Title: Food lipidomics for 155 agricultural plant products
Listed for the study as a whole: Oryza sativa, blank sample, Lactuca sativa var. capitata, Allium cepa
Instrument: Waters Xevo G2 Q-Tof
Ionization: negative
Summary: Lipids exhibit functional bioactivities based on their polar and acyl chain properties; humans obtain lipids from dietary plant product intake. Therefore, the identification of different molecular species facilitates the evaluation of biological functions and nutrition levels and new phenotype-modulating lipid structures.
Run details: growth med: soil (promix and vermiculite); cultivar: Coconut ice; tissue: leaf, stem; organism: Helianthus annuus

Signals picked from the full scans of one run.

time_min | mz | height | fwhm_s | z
12.31 | 754.427 | 1.6e2 | 2 | -
12.32 | 430.625 | 1.8e2 | 2 | -
12.32 | 127.054 | 2.1e2 | 2 | -
12.32 | 110.041 | 1.9e2 | 2 | -
12.32 | 673.469 | 2.8e2 | 2 | -
12.32 | 134.892 | 2.0e2 | 1 | -
12.33 | 938.538 | 2.3e2 | 2 | -
12.33 | 753.402 | 1.9e2 | 1 | -
12.34 | 698.490 | 1.7e2 | 4 | -
12.35 | 187.942 | 3.3e2 | 3 | -
12.35 | 673.481 | 1.6e2 | 2 | -
12.35 | 693.455 | 6.8e2 | 5 | -
12.35 | 753.420 | 1.6e2 | 1 | -
12.36 | 729.416 | 1.7e2 | 2 | -
12.36 | 231.932 | 1.5e2 | 1 | -
12.36 | 195.811 | 1.5e2 | 2 | -
12.37 | 197.808 | 2.2e2 | 1 | -
12.37 | 121.039 | 1.9e2 | 3 | -
12.37 | 148.054 | 3.1e2 | 1 | -
12.38 | 187.940 | 2.9e2 | 1 | -
12.38 | 136.050 | 1.8e2 | 2 | -
12.38 | 219.844 | 1.5e2 | 2 | -
12.39 | 146.968 | 1.8e2 | 2 | -
12.39 | 322.719 | 3.5e2 | 1 | -
12.40 | 697.479 | 6.3e2 | 5 | -
12.40 | 756.455 | 3.4e2 | 1 | -
12.40 | 127.050 | 1.9e2 | 3 | -
12.40 | 694.459 | 3.7e2 | 6 | -
12.40 | 157.934 | 1.5e2 | 2 | -
12.41 | 694.451 | 6.1e2 | 4 | -
12.41 | 691.431 | 3.4e2 | 3 | 1
12.41 | 769.450 | 2.7e2 | 2 | -
12.42 | 106.042 | 2.2e2 | 4 | -
12.42 | 137.003 | 1.8e2 | 2 | -
12.42 | 148.052 | 1.6e2 | 2 | -
12.42 | 142.881 | 2.5e2 | 3 | -
12.43 | 673.485 | 2.9e2 | 3 | -
12.43 | 755.423 | 2.4e2 | 2 | -
12.43 | 146.964 | 1.9e2 | 1 | -
12.43 | 157.931 | 1.5e2 | 3 | -
12.44 | 674.474 | 2.7e2 | 1 | -
12.44 | 101.935 | 1.8e2 | 2 | -
12.44 | 320.716 | 2.4e2 | 4 | -
12.44 | 670.445 | 3.3e2 | 2 | -
12.45 | 322.712 | 3.8e2 | 1 | -
12.45 | 756.451 | 2.5e2 | 2 | -
12.45 | 138.020 | 1.4e2 | 1 | -
12.46 | 734.467 | 3.3e2 | 1 | -
12.46 | 167.874 | 2.3e2 | 2 | -
12.46 | 937.537 | 1.8e2 | 5 | -
12.46 | 134.036 | 1.7e2 | 2 | -
12.47 | 136.052 | 1.7e2 | 2 | -
12.47 | 757.464 | 1.6e2 | 2 | -
12.48 | 938.541 | 2.0e2 | 4 | 1
12.49 | 697.467 | 2.7e2 | 2 | -
12.49 | 182.835 | 2.4e2 | 2 | -
12.49 | 694.465 | 3.5e2 | 3 | -
12.50 | 696.472 | 4.9e2 | 9 | -
12.50 | 691.436 | 2.3e2 | 2 | -
12.51 | 673.468 | 2.5e2 | 4 | -
12.51 | 699.503 | 2.2e2 | 1 | -
12.51 | 219.842 | 2.0e2 | 3 | -
12.52 | 197.812 | 1.7e2 | 2 | -
12.52 | 697.480 | 5.6e2 | 2 | 1
12.52 | 123.058 | 2.1e2 | 4 | -
12.55 | 197.806 | 1.8e2 | 3 | -
12.55 | 755.435 | 1.7e2 | 2 | -
12.56 | 769.434 | 1.7e2 | 2 | -
12.57 | 672.470 | 5.1e2 | 5 | -
12.57 | 691.442 | 2.5e2 | 2 | -
12.57 | 150.069 | 1.5e2 | 2 | -
12.58 | 322.717 | 4.1e2 | 3 | -
12.58 | 146.967 | 1.7e2 | 5 | -
12.58 | 756.444 | 2.6e2 | 1 | -
12.58 | 106.044 | 2.0e2 | 2 | -
12.58 | 692.439 | 1.7e2 | 6 | -
12.58 | 187.940 | 2.4e2 | 3 | -
12.58 | 136.048 | 1.9e2 | 3 | -
12.60 | 699.488 | 2.6e2 | 1 | -
12.60 | 130.040 | 2.4e2 | 2 | -
12.60 | 778.430 | 1.6e2 | 2 | -
12.60 | 197.806 | 2.3e2 | 1 | -
12.61 | 670.456 | 3.8e2 | 3 | -
12.61 | 187.945 | 2.5e2 | 4 | -
12.61 | 127.049 | 2.4e2 | 2 | -
12.61 | 700.503 | 1.7e2 | 2 | -
12.61 | 157.931 | 2.5e2 | 3 | -
12.62 | 318.712 | 3.3e2 | 1 | -
12.63 | 144.880 | 4.4e2 | 3 | -
12.63 | 320.718 | 2.9e2 | 1 | -
12.63 | 106.041 | 1.9e2 | 5 | -
12.63 | 146.964 | 6.3e2 | 2 | -
12.63 | 763.450 | 1.6e2 | 2 | -
12.64 | 219.844 | 1.6e2 | 2 | -
12.64 | 136.053 | 2.3e2 | 2 | -
12.65 | 691.433 | 4.5e2 | 7 | -
12.65 | 322.719 | 3.4e2 | 2 | -
12.65 | 754.440 | 1.9e2 | 2 | -
12.65 | 142.884 | 1.7e2 | 6 | -
12.65 | 757.453 | 1.4e2 | 1 | -
